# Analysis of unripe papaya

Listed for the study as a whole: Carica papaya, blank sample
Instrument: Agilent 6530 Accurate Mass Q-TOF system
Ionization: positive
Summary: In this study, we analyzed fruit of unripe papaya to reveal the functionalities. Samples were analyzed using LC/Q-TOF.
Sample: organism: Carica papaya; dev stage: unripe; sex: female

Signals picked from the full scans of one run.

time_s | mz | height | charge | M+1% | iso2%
121 | 308.111 | 1.3e3 | - | - | -
121 | 344.125 | 3.6e3 | 1 | 28 | -
121 | 115.038 | 3.2e3 | - | - | -
121 | 280.095 | 2.7e3 | - | - | -
121 | 186.074 | 2.4e3 | - | - | -
121 | 875.266 | 2.2e3 | 1 | 30 | -
121 | 324.126 | 1.8e3 | - | - | -
121 | 561.149 | 1.6e3 | - | - | -
121 | 229.073 | 1.4e3 | - | - | -
121 | 86.032 | 1.4e3 | - | - | -
121 | 339.134 | 1.4e3 | - | - | -
122 | 261.040 | 3.6e3 | - | - | -
122 | 543.130 | 3.1e3 | - | - | -
122 | 545.147 | 1.8e3 | - | - | -
122 | 366.115 | 1.3e3 | - | - | -
122 | 178.066 | 1.2e3 | - | - | -
122 | 837.128 | 3.2e3 | - | - | -
122 | 883.251 | 1.8e3 | 2 | 56 | -
122 | 698.224 | 1.7e3 | - | - | -
122 | 573.110 | 1.6e3 | - | - | -
122 | 384.083 | 1.5e3 | - | - | -
122 | 176.049 | 1.7e3 | - | - | -
122 | 203.092 | 1.6e3 | - | - | -
122 | 274.582 | 1.3e3 | - | - | -
122 | 176.009 | 2.8e3 | - | - | -
122 | 168.062 | 2.6e3 | - | - | -
122 | 519.179 | 2.4e3 | - | - | -
122 | 323.135 | 2.3e3 | - | - | -
122 | 606.193 | 1.7e3 | - | - | -
123 | 385.090 | 2.9e3 | - | - | -
123 | 289.556 | 1.7e3 | - | - | -
123 | 366.110 | 1.6e3 | - | - | -
123 | 146.112 | 1.3e3 | - | - | -
123 | 187.106 | 2.4e3 | - | - | -
123 | 268.109 | 1.6e3 | - | - | -
123 | 837.221 | 1.6e3 | - | - | -
123 | 61.039 | 1.4e3 | - | - | -
123 | 364.107 | 1.4e3 | - | - | -
123 | 55.018 | 1.2e3 | - | - | -
123 | 526.665 | 3.4e3 | - | - | -
123 | 264.095 | 2.8e3 | - | - | -
123 | 193.055 | 2.1e3 | - | - | -
123 | 370.581 | 1.9e3 | - | - | -
123 | 397.041 | 1.8e3 | - | - | -
123 | 531.134 | 1.3e3 | - | - | -
123 | 294.003 | 1.2e3 | - | - | -
123 | 371.097 | 3.6e3 | - | - | -
123 | 459.189 | 2.3e3 | - | - | -
123 | 414.046 | 2.2e3 | - | - | -
123 | 396.033 | 1.7e3 | - | - | -
123 | 620.206 | 1.5e3 | - | - | -
123 | 247.083 | 1.3e3 | - | - | -
124 | 272.085 | 3.6e3 | - | - | -
124 | 249.107 | 1.8e3 | - | - | -
124 | 605.198 | 1.6e3 | - | - | -
124 | 379.096 | 1.4e3 | - | - | -
124 | 415.052 | 2.3e3 | - | - | -
124 | 607.207 | 1.9e3 | - | - | -
124 | 275.998 | 1.7e3 | - | - | -
124 | 624.229 | 1.3e3 | - | - | -
124 | 192.555 | 2.2e3 | - | - | -
124 | 577.106 | 2.1e3 | 1 | 40 | -
124 | 355.607 | 1.9e3 | - | - | -
124 | 339.141 | 1.6e3 | - | - | -
124 | 497.141 | 1.6e3 | 1 | 51 | 46
124 | 234.989 | 1.4e3 | - | - | -
125 | 155.019 | 2.7e3 | - | - | -
125 | 143.019 | 2.4e3 | - | - | -
125 | 73.029 | 1.9e3 | - | - | -
125 | 157.096 | 1.9e3 | - | - | -
125 | 174.048 | 1.6e3 | - | - | -
125 | 146.116 | 1.6e3 | - | - | -
125 | 182.041 | 1.2e3 | - | - | -
125 | 561.038 | 1.6e3 | - | - | -
125 | 184.058 | 2.1e3 | - | - | -
125 | 481.075 | 2.0e3 | - | - | -
125 | 647.244 | 1.2e3 | - | - | -
126 | 411.098 | 3.5e3 | 1 | 36 | -
126 | 495.015 | 2.1e3 | - | - | -
126 | 158.081 | 1.9e3 | - | - | -
126 | 492.187 | 1.7e3 | - | - | -
126 | 186.967 | 1.3e3 | - | - | -
126 | 501.127 | 1.2e3 | - | - | -
126 | 191.038 | 3.0e3 | - | - | -
126 | 649.258 | 2.0e3 | 1 | 44 | -
126 | 260.190 | 1.3e3 | - | - | -
126 | 323.133 | 2.4e3 | - | - | -
126 | 571.134 | 1.4e3 | - | - | -
126 | 621.223 | 1.2e3 | - | - | -
126 | 143.026 | 2.6e3 | - | - | -
126 | 263.014 | 2.1e3 | - | - | -
126 | 539.190 | 2.0e3 | - | - | -
126 | 184.061 | 1.8e3 | - | - | -
126 | 330.137 | 1.5e3 | - | - | -
127 | 177.055 | 1.8e3 | - | - | -
127 | 176.215 | 1.5e3 | - | - | -
127 | 113.078 | 1.3e3 | - | - | -
127 | 301.134 | 1.2e3 | - | - | -
127 | 213.062 | 2.3e3 | - | - | -
127 | 362.147 | 1.8e3 | - | - | -
127 | 114.090 | 1.6e3 | - | - | -
127 | 513.116 | 1.5e3 | - | - | -
127 | 427.093 | 1.4e3 | - | - | -
127 | 349.205 | 2.4e3 | 1 | 26 | -
127 | 487.197 | 1.9e3 | - | - | -
127 | 216.979 | 1.2e3 | - | - | -
128 | 599.273 | 1.3e3 | 1 | 34 | -
128 | 161.036 | 3.0e3 | - | - | -
128 | 425.172 | 2.8e3 | - | - | -
128 | 558.199 | 2.0e3 | - | - | -
128 | 253.117 | 1.6e3 | - | - | -
128 | 290.092 | 1.4e3 | - | - | -
128 | 215.046 | 1.3e3 | - | - | -
128 | 413.103 | 1.2e3 | - | - | -
128 | 349.066 | 1.2e3 | - | - | -
128 | 162.109 | 3.4e3 | - | - | -
128 | 146.075 | 1.3e3 | - | - | -
128 | 116.034 | 2.0e3 | - | - | -
128 | 339.160 | 1.9e3 | - | - | -
128 | 168.054 | 1.6e3 | - | - | -
129 | 232.125 | 2.0e3 | - | - | -
129 | 200.047 | 1.8e3 | - | - | -
129 | 156.033 | 1.2e3 | - | - | -
129 | 272.089 | 1.6e3 | - | - | -
129 | 142.048 | 1.9e3 | - | - | -
129 | 249.104 | 1.6e3 | - | - | -
129 | 203.104 | 1.3e3 | - | - | -
129 | 206.097 | 1.5e3 | - | - | -
129 | 251.056 | 1.2e3 | - | - | -
130 | 226.077 | 1.6e3 | - | - | -
130 | 215.050 | 1.3e3 | - | - | -
130 | 219.095 | 1.7e3 | - | - | -
130 | 413.108 | 1.5e3 | - | - | -
130 | 202.996 | 1.4e3 | - | - | -
130 | 298.132 | 1.3e3 | - | - | -
130 | 202.622 | 1.2e3 | - | - | -
130 | 323.120 | 1.9e3 | - | - | -
130 | 381.142 | 1.9e3 | - | - | -
130 | 288.087 | 1.3e3 | - | - | -
130 | 111.042 | 1.2e3 | - | - | -
130 | 206.102 | 1.5e3 | - | - | -
130 | 203.108 | 1.5e3 | - | - | -
130 | 112.005 | 1.4e3 | - | - | -
131 | 238.037 | 3.4e3 | - | - | -
131 | 128.102 | 1.6e3 | - | - | -
131 | 228.104 | 1.5e3 | - | - | -
131 | 142.046 | 1.5e3 | - | - | -
131 | 408.098 | 1.4e3 | - | - | -
131 | 151.034 | 2.3e3 | - | - | -
131 | 358.131 | 1.9e3 | - | - | -
131 | 151.076 | 1.4e3 | - | - | -
131 | 282.110 | 1.3e3 | - | - | -
131 | 203.000 | 1.2e3 | - | - | -
131 | 438.168 | 2.8e3 | - | - | -
131 | 218.112 | 1.2e3 | - | - | -
132 | 439.161 | 1.2e3 | - | - | -
132 | 291.118 | 1.7e3 | - | - | -
132 | 191.040 | 1.6e3 | - | - | -
132 | 302.087 | 1.5e3 | - | - | -
132 | 289.092 | 1.4e3 | - | - | -
132 | 233.053 | 1.2e3 | - | - | -
132 | 207.052 | 3.8e3 | 1 | 17 | -
132 | 238.041 | 3.0e3 | - | - | -
132 | 394.178 | 2.8e3 | - | - | -
132 | 125.069 | 1.6e3 | - | - | -
132 | 128.068 | 3.4e3 | - | - | -
132 | 271.085 | 1.6e3 | - | - | -
133 | 353.149 | 1.3e3 | - | - | -
133 | 153.032 | 1.2e3 | - | - | -
133 | 217.117 | 3.1e3 | - | - | -
133 | 288.200 | 2.7e3 | - | - | -
133 | 274.183 | 1.6e3 | - | - | -
133 | 164.072 | 1.4e3 | - | - | -
133 | 143.031 | 3.5e3 | - | - | -
133 | 342.135 | 2.4e3 | - | - | -
133 | 361.155 | 1.7e3 | - | - | -
133 | 247.040 | 1.6e3 | - | - | -
133 | 202.996 | 1.5e3 | - | - | -
133 | 184.064 | 1.4e3 | - | - | -
133 | 381.138 | 1.4e3 | - | - | -
133 | 195.085 | 1.4e3 | - | - | -
134 | 277.103 | 3.0e3 | - | - | -
134 | 179.054 | 1.4e3 | - | - | -
134 | 123.008 | 1.6e3 | - | - | -
134 | 149.952 | 1.4e3 | - | - | -
134 | 232.119 | 2.7e3 | - | - | -
134 | 122.963 | 1.8e3 | - | - | -
134 | 279.118 | 1.4e3 | - | - | -
134 | 190.051 | 1.3e3 | - | - | -
134 | 301.024 | 1.2e3 | - | - | -
134 | 183.052 | 2.4e3 | - | - | -
134 | 233.049 | 1.7e3 | - | - | -
135 | 368.162 | 2.0e3 | - | - | -
135 | 264.087 | 2.0e3 | - | - | -
135 | 301.117 | 1.8e3 | - | - | -
135 | 349.156 | 1.5e3 | - | - | -
135 | 144.062 | 1.2e3 | - | - | -
135 | 217.064 | 1.2e3 | - | - | -
135 | 161.038 | 3.1e3 | - | - | -
135 | 182.981 | 1.4e3 | - | - | -
135 | 111.009 | 1.3e3 | - | - | -
135 | 298.098 | 2.4e3 | - | - | -
135 | 130.966 | 1.2e3 | - | - | -
135 | 151.035 | 2.9e3 | - | - | -
135 | 300.124 | 1.5e3 | - | - | -
136 | 301.113 | 1.6e3 | - | - | -
136 | 211.077 | 1.5e3 | - | - | -
136 | 158.003 | 1.5e3 | - | - | -
136 | 112.039 | 3.0e3 | - | - | -
136 | 183.050 | 2.2e3 | - | - | -
136 | 368.157 | 1.9e3 | 1 | 29 | -
136 | 287.024 | 1.7e3 | - | - | -
136 | 161.978 | 1.4e3 | - | - | -
136 | 177.044 | 1.2e3 | - | - | -
136 | 214.037 | 1.2e3 | - | - | -
136 | 189.122 | 2.9e3 | - | - | -
136 | 168.050 | 2.2e3 | - | - | -
136 | 254.111 | 1.7e3 | - | - | -
136 | 356.116 | 1.2e3 | - | - | -
137 | 246.141 | 3.4e3 | - | - | -
137 | 119.033 | 2.5e3 | - | - | -
137 | 84.959 | 1.8e3 | - | - | -
137 | 314.107 | 2.1e3 | - | - | -
137 | 125.985 | 1.9e3 | - | - | -
137 | 231.127 | 1.2e3 | - | - | -
137 | 291.126 | 3.8e3 | - | - | -
137 | 97.968 | 2.4e3 | - | - | -
137 | 288.199 | 2.0e3 | - | - | -
137 | 146.115 | 2.0e3 | - | - | -
137 | 287.117 | 1.8e3 | - | - | -
137 | 157.999 | 1.4e3 | - | - | -
138 | 187.141 | 3.2e3 | - | - | -
138 | 109.029 | 1.4e3 | - | - | -
138 | 391.071 | 1.8e3 | - | - | -
138 | 128.952 | 1.2e3 | - | - | -
138 | 283.130 | 1.2e3 | - | - | -
138 | 128.034 | 3.1e3 | - | - | -
138 | 391.079 | 1.8e3 | - | - | -
138 | 450.250 | 1.4e3 | - | - | -
139 | 203.009 | 2.7e3 | - | - | -
139 | 408.100 | 2.6e3 | - | - | -
139 | 241.079 | 2.2e3 | - | - | -
139 | 175.013 | 2.2e3 | - | - | -
139 | 271.983 | 1.5e3 | - | - | -
139 | 335.140 | 1.4e3 | - | - | -
139 | 349.157 | 1.2e3 | - | - | -
139 | 203.100 | 2.1e3 | - | - | -
139 | 460.199 | 1.6e3 | - | - | -
139 | 325.115 | 1.4e3 | - | - | -
139 | 366.153 | 1.4e3 | - | - | -
139 | 408.096 | 2.8e3 | - | - | -
139 | 664.166 | 2.3e3 | 1 | 32 | -
139 | 308.092 | 1.9e3 | - | - | -
139 | 290.132 | 1.4e3 | - | - | -
139 | 406.176 | 1.4e3 | - | - | -
139 | 250.126 | 3.5e3 | - | - | -
139 | 364.195 | 3.3e3 | - | - | -
139 | 467.053 | 2.7e3 | 1 | 30 | -
139 | 333.028 | 2.6e3 | 1 | 34 | -
139 | 144.100 | 1.8e3 | - | - | -
139 | 239.097 | 1.8e3 | - | - | -
139 | 504.113 | 1.7e3 | - | - | -
139 | 113.021 | 1.7e3 | - | - | -
139 | 183.007 | 1.7e3 | - | - | -
139 | 231.125 | 1.5e3 | - | - | -
139 | 243.138 | 1.4e3 | - | - | -
139 | 112.084 | 1.3e3 | - | - | -
139 | 206.046 | 1.3e3 | - | - | -
140 | 167.021 | 3.4e3 | - | - | -
140 | 95.012 | 3.1e3 | - | - | -
140 | 198.098 | 2.6e3 | - | - | -
140 | 178.044 | 2.5e3 | - | - | -
140 | 162.076 | 2.5e3 | - | - | -
140 | 173.091 | 2.2e3 | - | - | -
140 | 365.161 | 1.8e3 | - | - | -
140 | 409.180 | 1.6e3 | - | - | -
140 | 298.115 | 1.4e3 | - | - | -
140 | 166.011 | 1.2e3 | - | - | -
140 | 275.124 | 3.4e3 | - | - | -
140 | 234.128 | 2.7e3 | - | - | -
140 | 228.051 | 2.2e3 | - | - | -
140 | 230.989 | 2.1e3 | - | - | -
140 | 392.162 | 1.8e3 | - | - | -
140 | 364.983 | 1.7e3 | - | - | -
140 | 304.150 | 1.6e3 | - | - | -
140 | 388.114 | 1.4e3 | - | - | -
140 | 129.019 | 3.3e3 | - | - | -
140 | 301.042 | 3.1e3 | - | - | -
140 | 143.079 | 2.2e3 | - | - | -
140 | 128.036 | 2.1e3 | - | - | -
140 | 189.041 | 1.7e3 | - | - | -
140 | 55.055 | 1.7e3 | - | - | -
140 | 115.040 | 1.3e3 | - | - | -
140 | 244.119 | 3.8e3 | - | - | -
140 | 395.163 | 3.3e3 | - | - | -
140 | 233.103 | 3.0e3 | - | - | -
140 | 294.119 | 2.7e3 | - | - | -
140 | 419.079 | 2.0e3 | - | - | -
140 | 278.123 | 1.9e3 | - | - | -
140 | 183.968 | 1.4e3 | - | - | -
140 | 176.109 | 1.4e3 | - | - | -
141 | 380.163 | 2.4e3 | - | - | -
141 | 168.064 | 1.9e3 | - | - | -
141 | 369.009 | 1.8e3 | - | - | -
141 | 343.138 | 1.7e3 | - | - | -
141 | 192.049 | 1.7e3 | - | - | -
141 | 248.113 | 1.2e3 | - | - | -
141 | 307.585 | 1.9e3 | - | - | -
141 | 218.032 | 1.4e3 | - | - | -
141 | 134.065 | 1.3e3 | - | - | -
141 | 152.018 | 3.5e3 | - | - | -
141 | 323.978 | 1.6e3 | - | - | -
141 | 383.168 | 1.5e3 | - | - | -
141 | 189.084 | 3.0e3 | - | - | -
141 | 310.135 | 2.9e3 | 1 | 26 | -
141 | 356.155 | 2.7e3 | - | - | -
141 | 123.512 | 2.0e3 | - | - | -
141 | 294.017 | 1.7e3 | - | - | -
142 | 146.515 | 1.9e3 | - | - | -
142 | 277.108 | 1.6e3 | - | - | -
142 | 409.171 | 1.5e3 | - | - | -
142 | 319.971 | 1.4e3 | - | - | -
142 | 172.093 | 1.4e3 | - | - | -
142 | 324.973 | 2.0e3 | - | - | -
142 | 273.011 | 1.8e3 | - | - | -
142 | 270.977 | 1.4e3 | - | - | -
142 | 172.060 | 1.2e3 | - | - | -
143 | 337.064 | 2.5e3 | - | - | -
143 | 86.993 | 2.1e3 | - | - | -
143 | 163.063 | 1.4e3 | - | - | -
143 | 126.047 | 1.4e3 | - | - | -
143 | 230.994 | 2.2e3 | - | - | -
143 | 107.997 | 1.7e3 | - | - | -
143 | 246.990 | 1.5e3 | - | - | -
143 | 471.084 | 1.4e3 | - | - | -
143 | 155.018 | 1.3e3 | - | - | -
143 | 203.045 | 1.2e3 | - | - | -
143 | 404.971 | 2.6e3 | - | - | -
143 | 224.006 | 1.8e3 | - | - | -
144 | 100.009 | 2.7e3 | - | - | -
144 | 157.009 | 2.1e3 | - | - | -
144 | 147.018 | 1.9e3 | - | - | -
144 | 215.042 | 1.6e3 | - | - | -
144 | 89.024 | 2.2e3 | - | - | -
144 | 286.921 | 2.0e3 | - | - | -
144 | 130.139 | 1.4e3 | - | - | -
144 | 219.129 | 1.3e3 | - | - | -
144 | 189.038 | 2.1e3 | - | - | -
144 | 427.041 | 2.1e3 | - | - | -
144 | 124.015 | 1.9e3 | - | - | -
144 | 139.058 | 1.5e3 | - | - | -
145 | 101.015 | 2.3e3 | - | - | -
145 | 323.974 | 1.9e3 | - | - | -
145 | 163.060 | 1.6e3 | - | - | -
145 | 229.018 | 1.5e3 | - | - | -
145 | 263.014 | 1.4e3 | - | - | -
145 | 264.093 | 2.5e3 | - | - | -
145 | 282.134 | 1.9e3 | 1 | 27 | -
145 | 239.975 | 1.6e3 | - | - | -
145 | 126.969 | 1.3e3 | - | - | -
145 | 139.052 | 1.3e3 | - | - | -
145 | 158.004 | 1.2e3 | - | - | -
146 | 257.129 | 1.9e3 | - | - | -
146 | 126.043 | 1.5e3 | - | - | -
146 | 237.969 | 2.0e3 | - | - | -
146 | 129.016 | 1.4e3 | - | - | -
146 | 124.011 | 2.3e3 | - | - | -
146 | 175.014 | 1.3e3 | - | - | -
146 | 167.973 | 1.4e3 | - | - | -
147 | 85.027 | 2.1e3 | - | - | -
147 | 169.035 | 1.9e3 | - | - | -
147 | 224.009 | 1.5e3 | - | - | -
147 | 317.970 | 1.5e3 | - | - | -
147 | 389.990 | 1.3e3 | - | - | -
147 | 280.272 | 1.8e3 | - | - | -
148 | 323.971 | 1.9e3 | - | - | -
148 | 229.019 | 1.3e3 | - | - | -
148 | 71.013 | 1.2e3 | - | - | -
148 | 404.967 | 2.1e3 | - | - | -
148 | 273.007 | 1.6e3 | - | - | -
148 | 157.006 | 2.6e3 | - | - | -
148 | 189.079 | 1.3e3 | - | - | -
148 | 199.024 | 1.3e3 | - | - | -
149 | 136.059 | 3.3e3 | - | - | -
149 | 231.991 | 2.2e3 | - | - | -
149 | 310.120 | 2.0e3 | - | - | -
149 | 139.055 | 1.5e3 | - | - | -
149 | 126.966 | 1.3e3 | - | - | -
149 | 250.124 | 1.8e3 | - | - | -
149 | 158.979 | 1.3e3 | - | - | -
149 | 114.053 | 1.2e3 | - | - | -
149 | 330.057 | 2.6e3 | - | - | -
149 | 101.013 | 2.3e3 | - | - | -
149 | 82.014 | 1.7e3 | - | - | -
149 | 187.106 | 1.4e3 | - | - | -
149 | 172.095 | 1.9e3 | - | - | -
149 | 126.041 | 1.8e3 | - | - | -
149 | 155.080 | 1.4e3 | - | - | -
149 | 154.965 | 1.4e3 | - | - | -
150 | 174.108 | 1.6e3 | - | - | -
